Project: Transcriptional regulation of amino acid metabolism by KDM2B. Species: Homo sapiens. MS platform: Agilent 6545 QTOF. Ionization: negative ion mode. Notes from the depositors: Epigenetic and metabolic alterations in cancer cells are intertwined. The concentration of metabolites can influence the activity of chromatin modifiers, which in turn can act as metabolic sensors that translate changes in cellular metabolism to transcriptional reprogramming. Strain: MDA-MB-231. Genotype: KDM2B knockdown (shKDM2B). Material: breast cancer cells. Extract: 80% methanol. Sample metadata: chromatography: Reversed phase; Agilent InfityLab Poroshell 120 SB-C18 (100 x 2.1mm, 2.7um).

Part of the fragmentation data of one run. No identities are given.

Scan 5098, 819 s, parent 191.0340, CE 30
m/z  Abund
58.9931  69
69.9388  42
87.9238  57
102.9472  999
103.9191  40
105.0157  33
111.0074  25
130.0169  53
146.9372  341
170.9857  34

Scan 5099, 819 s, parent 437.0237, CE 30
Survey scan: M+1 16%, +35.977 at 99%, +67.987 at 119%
m/z  Abund
50.9577  114
181.8009  126
246.7675  139
252.9900  179
266.9879  309
272.9955  933
290.9867  354
293.0014  999
304.9844  163
308.9943  160
313.0103  313
316.9817  189
332.9792  320
336.9918  434
356.9793  527
376.9877  526
396.9955  302
416.9952  206

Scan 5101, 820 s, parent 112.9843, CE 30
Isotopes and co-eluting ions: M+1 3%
m/z  Abund
68.9942  999
71.2718  47
112.9848  44

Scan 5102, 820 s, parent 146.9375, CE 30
m/z  Abund
53.7261  170
54.8629  193
56.1099  195
57.4031  201
58.2022  215
59.2233  202
69.7467  999
77.8388  177
84.7196  210
88.4437  202
93.0789  216
102.9472  539
105.4027  198

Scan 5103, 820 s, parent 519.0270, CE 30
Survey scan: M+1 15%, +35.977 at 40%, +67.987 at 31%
m/z  Abund
63.0367  92
70.0391  535
112.9837  91
305.0046  134
314.9832  458
328.9813  217
334.9928  999
354.9977  919
375.0032  399
395.0146  121
398.9911  94
418.9973  150

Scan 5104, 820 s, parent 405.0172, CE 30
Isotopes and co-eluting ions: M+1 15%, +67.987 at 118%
m/z  Abund
72.9839  175
80.0867  135
125.9670  113
222.8707  113
240.9882  235
254.9864  374
260.9949  868
278.9885  355
281.0014  999
287.0026  128
295.0060  132
296.9961  181
301.0074  222
304.9844  214
307.0101  157
316.9817  188
324.9939  492
327.0205  141
344.9818  417
364.9865  473
384.9930  163

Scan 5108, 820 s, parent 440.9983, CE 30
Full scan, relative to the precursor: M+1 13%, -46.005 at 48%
m/z  Abund
68.9942  59
173.0528  64
266.9879  110
294.9820  92
314.9841  71
316.9809  999
336.9920  309
340.9814  280
343.8420  70
360.9920  69
400.9867  245
441.0029  127

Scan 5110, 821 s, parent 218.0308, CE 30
m/z  Abund
71.0179  8
86.0092  19
87.0051  55
130.0152  5
144.0316  19
145.0284  16
172.0275  56
173.0241  54
198.9983  7
200.0190  23
201.0158  13
218.0310  999

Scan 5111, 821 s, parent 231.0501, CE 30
m/z  Abund
86.0092  55
87.0051  56
99.9243  51
102.0036  13
115.9193  54
116.9273  24
144.9225  29
175.9387  19
182.9878  27
187.8707  23
190.9915  51
205.8117  14
206.9620  14
210.9992  82
214.0346  16
231.0515  999

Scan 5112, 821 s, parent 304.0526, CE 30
m/z  Abund
54.0232  37
129.0198  66
130.0164  182
131.0123  114
145.0284  41
167.1350  41
172.0317  112
173.0266  851
174.0241  999
175.0190  203
181.0084  49
198.9983  58
216.9904  135
219.0053  57
220.9830  56
236.9968  45
242.0348  82
243.0307  123
244.9830  153
257.0457  41
258.0414  67
261.0400  207
262.0385  47
264.9882  166
282.9824  160
284.9978  110
286.0408  541
287.0383  705

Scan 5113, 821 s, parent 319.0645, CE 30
m/z  Abund
77.9307  102
110.9431  91
130.0166  266
131.0123  246
144.0314  104
173.0269  393
174.0223  801
175.0193  373
182.9855  126
187.0430  202
188.0395  506
189.0363  265
194.9862  175
204.9881  227
214.9942  279
230.7420  97
231.0049  138
232.9857  255
234.9989  102
238.9922  302
244.0256  118
245.0230  106
254.9864  186
258.0453  164
258.9995  281
270.9796  170
275.0573  146
276.0549  121
278.9852  999
287.0395  241
288.0338  139
290.9867  243
298.9930  575
300.0537  111
301.0525  463
302.0504  428

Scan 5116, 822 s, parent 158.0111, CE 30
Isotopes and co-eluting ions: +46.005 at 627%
m/z  Abund
57.0333  21
72.9857  21
74.9625  21
79.9305  21
87.0051  34
92.9947  40
97.0644  25
102.9878  67
105.0158  27
113.0600  27
114.9874  76
115.9312  24
127.0956  27
129.0198  92
130.0166  999
131.0123  966
138.8828  24
142.8306  24
149.0237  21
158.0107  230

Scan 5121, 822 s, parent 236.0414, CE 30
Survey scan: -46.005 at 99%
m/z  Abund
66.9362  45
78.9574  54
102.9996  414
104.0196  70
105.0158  155
116.8398  45
131.0123  61
152.9959  155
159.0083  87
170.9878  88
173.0010  60
174.0221  163
175.0193  197
179.1063  146
189.0360  218
192.1155  108
194.9862  57
197.0032  58
214.9942  152
216.9902  352
218.0310  999
219.0264  515

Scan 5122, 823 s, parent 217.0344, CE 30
m/z  Abund
86.0086  67
87.0052  67
92.0970  5
143.0348  15
144.0313  17
152.9959  8
171.0297  27
172.0272  84
199.0223  21
200.0194  33
217.0328  999

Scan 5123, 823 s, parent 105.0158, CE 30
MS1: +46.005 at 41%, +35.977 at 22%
m/z  Abund
75.8324  999
77.8362  703
94.8368  717
97.0961  759

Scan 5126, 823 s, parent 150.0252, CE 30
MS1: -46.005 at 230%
m/z  Abund
54.0790  45
70.9799  120
78.9986  63
92.9275  44
96.8923  44
104.0197  604
105.0157  999
109.0470  52
129.0198  68
130.0166  363
131.0122  467

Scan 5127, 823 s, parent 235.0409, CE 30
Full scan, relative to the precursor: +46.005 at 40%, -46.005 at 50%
m/z  Abund
64.0271  44
89.0041  89
102.0036  146
102.9998  999
103.9190  49
104.0196  112
105.0158  65
131.0123  107
150.9999  90
158.0108  55
159.0083  239
170.9878  83
173.0269  54
174.0243  109
186.9994  48
188.0393  293
189.0364  500
191.0140  79
194.9862  133
214.9944  499
216.0385  79
217.0327  426
218.0312  577

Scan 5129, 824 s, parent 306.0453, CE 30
m/z  Abund
130.0152  116
131.0122  208
145.0284  22
173.0270  128
174.0243  848
175.0193  999
216.9874  37
218.0310  39
219.0268  26
220.9829  39
243.0307  23
244.0260  116
245.0230  61
246.9993  52
261.0436  33
262.0385  181
263.0334  92
264.9867  66
266.9867  147
284.9978  29
287.0394  207
288.0336  672
289.0329  232
306.0430  39

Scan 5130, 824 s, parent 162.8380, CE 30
m/z  Abund
69.0029  17
89.0033  27
92.9947  45
118.9918  203
130.0152  34
131.0123  45
142.9926  66
162.8379  999

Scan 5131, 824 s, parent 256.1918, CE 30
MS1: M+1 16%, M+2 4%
m/z  Abund
77.0649  12
92.9947  18
195.1746  138
208.9846  14
216.9904  46
236.9968  30
238.1813  27
239.1641  322
240.1670  28
256.1917  999

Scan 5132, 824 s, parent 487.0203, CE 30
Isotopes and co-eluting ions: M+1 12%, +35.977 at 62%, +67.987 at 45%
m/z  Abund
70.0888  330
128.0069  67
134.9893  67
302.9886  274
316.9817  176
322.9908  999
323.9959  85
342.9979  653
346.9778  75
363.0107  148
366.9854  92
388.0781  78
399.6724  64
406.9784  86
426.9924  71

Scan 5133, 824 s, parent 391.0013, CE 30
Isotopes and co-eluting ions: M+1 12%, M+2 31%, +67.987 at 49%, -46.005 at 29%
m/z  Abund
51.9235  49
52.9598  54
68.9942  82
73.0277  80
192.9899  68
197.1632  68
202.9956  73
216.9904  104
244.9830  80
254.9864  87
260.9756  68
264.9882  147
266.9875  999
283.0049  71
286.9928  636
290.9867  123
302.9836  119
304.9844  246
310.9770  241
330.9767  393
350.9910  290
370.9854  226
373.0476  77

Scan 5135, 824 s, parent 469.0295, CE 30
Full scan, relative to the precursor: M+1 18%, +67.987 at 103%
m/z  Abund
278.9885  274
284.9978  401
298.9917  160
305.0044  999
316.9817  190
325.0112  600
344.9757  350
348.9912  156
364.9865  223
368.9807  192
388.9933  226
408.9951  220
428.9912  149
461.4521  99

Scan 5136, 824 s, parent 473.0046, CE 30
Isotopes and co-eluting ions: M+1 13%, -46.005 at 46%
m/z  Abund
243.9895  62
298.9966  119
306.9795  75
312.0094  72
328.9801  999
348.9895  502
352.9828  79
372.9861  75
392.9825  220
432.9884  67

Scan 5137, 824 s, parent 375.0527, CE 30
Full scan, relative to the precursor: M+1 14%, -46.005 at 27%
m/z  Abund
94.9955  40
96.9909  199
105.0168  49
131.0151  48
133.0119  84
135.0071  25
152.9833  28
155.0132  343
173.0248  48
175.0191  396
211.0050  27
231.0112  349
232.0139  25
251.0200  82
266.9879  39
289.0343  57
309.0403  742
310.0417  65
311.0383  77
314.9834  79
329.0486  999
330.0462  99
334.9944  73
354.9792  143
357.0433  38
358.0372  21

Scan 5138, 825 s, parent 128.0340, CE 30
m/z  Abund
57.2200  252
71.7110  432
88.9627  228
95.7429  219
99.3451  222
128.0344  999

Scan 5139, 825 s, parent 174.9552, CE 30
m/z  Abund
111.0052  22
118.9649  87
146.9608  999
154.9920  58
160.9761  76
174.9557  121

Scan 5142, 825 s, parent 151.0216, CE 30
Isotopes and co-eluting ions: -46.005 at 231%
m/z  Abund
73.1006  47
78.9840  51
104.0196  164
105.0160  999
130.0152  129
131.0124  317

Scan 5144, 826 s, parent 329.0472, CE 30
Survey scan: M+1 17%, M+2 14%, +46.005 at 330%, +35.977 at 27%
m/z  Abund
94.9954  165
96.9917  640
98.9872  30
105.0166  249
115.0013  31
131.0164  81
133.0117  185
135.0069  56
152.9831  224
155.0133  806
156.0126  27
173.0246  64
175.0192  522
176.0206  25
190.9984  29
211.0049  291
212.0057  21
231.0116  999
232.0141  85
251.0203  55
268.9852  22
289.0336  133
291.0290  24
309.0410  529
310.0438  59
311.0400  42
312.0365  31
329.0486  227

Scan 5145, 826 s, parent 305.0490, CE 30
m/z  Abund
129.0198  31
130.0165  161
131.0121  127
145.0284  26
154.9915  31
173.0267  360
174.0242  999
175.0192  465
181.0084  24
201.0131  31
216.9874  50
218.0310  37
220.9861  26
236.9968  39
243.0307  75
244.0292  69
244.9827  134
261.0431  111
262.0380  148
264.9915  126
284.9976  108
286.0402  107
287.0391  558
288.0338  428

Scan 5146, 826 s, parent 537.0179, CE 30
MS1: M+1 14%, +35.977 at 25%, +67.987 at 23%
m/z  Abund
78.9527  95
97.0163  102
109.1486  112
165.0580  85
237.0868  87
322.9915  149
352.9818  999
370.9990  140
372.9919  879
373.9994  113
392.9958  591
420.9730  116
436.9898  135

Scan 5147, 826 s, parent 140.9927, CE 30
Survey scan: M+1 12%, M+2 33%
m/z  Abund
54.4437  210
57.9286  213
59.8121  181
61.8296  187
63.1365  184
70.1889  999
97.7657  206

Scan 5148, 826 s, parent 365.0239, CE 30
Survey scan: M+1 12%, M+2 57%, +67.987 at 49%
m/z  Abund
55.9889  248
71.0668  238
111.9115  306
219.0299  360
221.0016  473
233.0430  297
260.9956  439
265.0128  477
278.9885  812
284.9978  469
304.9844  801
309.0407  471
316.9870  457
324.9939  999
329.0493  827
344.9818  950

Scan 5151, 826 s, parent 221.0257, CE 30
m/z  Abund
58.9931  27
65.8870  22
87.9238  38
89.0036  177
92.9947  35
103.9190  44
113.0008  25
115.9193  23
130.0152  44
131.0121  160
137.0004  29
144.0313  43
145.0284  70
154.9915  91
174.0222  358
175.0191  999
176.0184  85
177.8444  28
184.8783  30
185.8739  143
190.0188  45
191.0140  60
200.9969  45
203.0148  38

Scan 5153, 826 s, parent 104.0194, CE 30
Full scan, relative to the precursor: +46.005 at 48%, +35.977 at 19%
m/z  Abund
50.4023  442
51.2617  480
53.0073  420
70.7733  999
77.2635  492
83.4710  434
97.7171  506

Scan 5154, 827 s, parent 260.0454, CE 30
m/z  Abund
128.0235  52
129.0198  575
130.0166  999
131.0123  247
216.0386  107
217.0332  287
218.0312  107
242.0353  80
243.0312  121
260.0467  84

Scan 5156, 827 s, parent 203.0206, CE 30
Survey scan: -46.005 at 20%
m/z  Abund
129.0198  70
130.0166  185
157.0152  344
158.0108  999
174.0240  25

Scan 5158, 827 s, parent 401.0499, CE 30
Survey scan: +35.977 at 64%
m/z  Abund
62.9229  82
133.9496  83
135.1307  88
170.9857  94
226.9982  85
232.9857  109
256.9832  117
266.9879  184
276.9926  192
294.9820  204
297.0009  177
300.9905  486
314.9893  116
316.9817  174
320.9966  298
340.9828  999
352.0224  111
357.0433  210
360.9920  369
380.9991  416
382.0437  143
383.0373  341
384.0347  208

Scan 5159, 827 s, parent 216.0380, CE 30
m/z  Abund
70.9062  15
85.0125  35
86.0085  136
87.0051  54
130.0152  15
133.0090  13
143.0364  35
152.9959  19
171.0308  75
176.9971  17
194.9862  19
197.0031  23
198.0274  20
199.0225  67
216.0384  999

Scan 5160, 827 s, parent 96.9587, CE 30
m/z  Abund
78.9574  791
79.9556  37
96.9584  999
